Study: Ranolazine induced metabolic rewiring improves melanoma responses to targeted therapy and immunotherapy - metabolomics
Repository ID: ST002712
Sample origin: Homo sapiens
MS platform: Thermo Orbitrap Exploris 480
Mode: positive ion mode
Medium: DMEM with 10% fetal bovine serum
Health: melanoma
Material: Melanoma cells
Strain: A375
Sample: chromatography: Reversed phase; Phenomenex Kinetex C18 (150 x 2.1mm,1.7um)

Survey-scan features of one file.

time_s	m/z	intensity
150	759.573	3.8e4
150	141.959	4.4e5
150	186.981	1.8e5
150	634.453	9.6e4
150	681.484	8.3e4
150	507.867	6.0e4
150	139.963	4.3e4
150	130.533	2.3e5
150	590.427	6.9e4
150	483.377	4.2e4
151	140.996	5.0e4
151	130.134	3.8e4
151	155.993	3.8e4
151	90.008	1.4e5
151	546.400	7.1e4
151	637.494	2.6e5
151	659.476	1.3e5
151	507.329	4.8e4
151	502.374	9.2e4
151	99.014	7.9e4
152	458.348	1.4e5
152	502.317	1.3e5
152	414.321	1.2e5
152	564.332	1.1e5
152	507.272	6.8e4
152	542.426	4.4e4
152	419.277	1.0e5
152	463.303	9.2e4
152	485.290	6.4e4
152	370.295	1.0e5
152	375.251	7.1e4
152	498.400	7.0e4
152	214.217	5.8e4
152	401.727	5.7e4
152	226.012	4.4e4
153	454.374	7.7e4
153	526.395	5.4e4
153	459.329	3.9e4
153	410.348	1.1e5
153	415.303	8.0e4
153	128.118	6.8e5
153	153.113	4.0e5
153	366.321	1.5e5
153	371.277	1.1e5
153	482.369	6.6e4
153	349.295	4.7e4
153	178.134	4.6e4
153	273.097	4.3e4
153	139.098	4.2e4
153	181.108	4.2e4
154	327.251	1.7e5
154	322.295	1.1e5
154	443.240	5.5e4
154	305.269	9.3e4
154	463.131	6.4e4
154	379.284	5.4e4
154	330.213	4.7e5
154	240.630	2.9e5
154	303.253	2.5e5
154	285.242	2.1e5
154	381.131	1.9e5
154	558.879	1.5e5
154	169.145	1.5e5
154	140.068	1.4e5
154	350.726	1.4e5
154	181.145	1.1e5
154	221.116	9.8e4
154	284.295	9.0e4
154	208.156	7.2e4
154	219.119	7.1e4
154	241.630	7.1e4
154	199.603	7.1e4
154	183.160	5.8e4
154	193.145	5.8e4
154	222.114	5.3e4
154	156.150	4.9e4
154	171.160	4.2e4
154	269.138	3.9e4
154	393.298	3.8e4
155	425.215	9.0e5
155	188.000	3.9e5
155	685.436	3.8e5
155	211.206	1.4e5
155	790.538	1.3e5
155	438.343	1.0e5
155	507.272	8.0e4
155	710.002	7.6e4
155	726.505	6.6e4
155	571.886	5.7e4
155	700.489	4.7e4
155	443.298	4.4e4
155	816.588	4.1e4
155	142.134	6.7e4
155	748.586	4.4e4
155	801.553	3.9e4
156	394.316	8.2e4
156	399.272	5.6e4
156	791.542	5.6e4
156	378.322	4.5e5
156	332.331	2.9e5
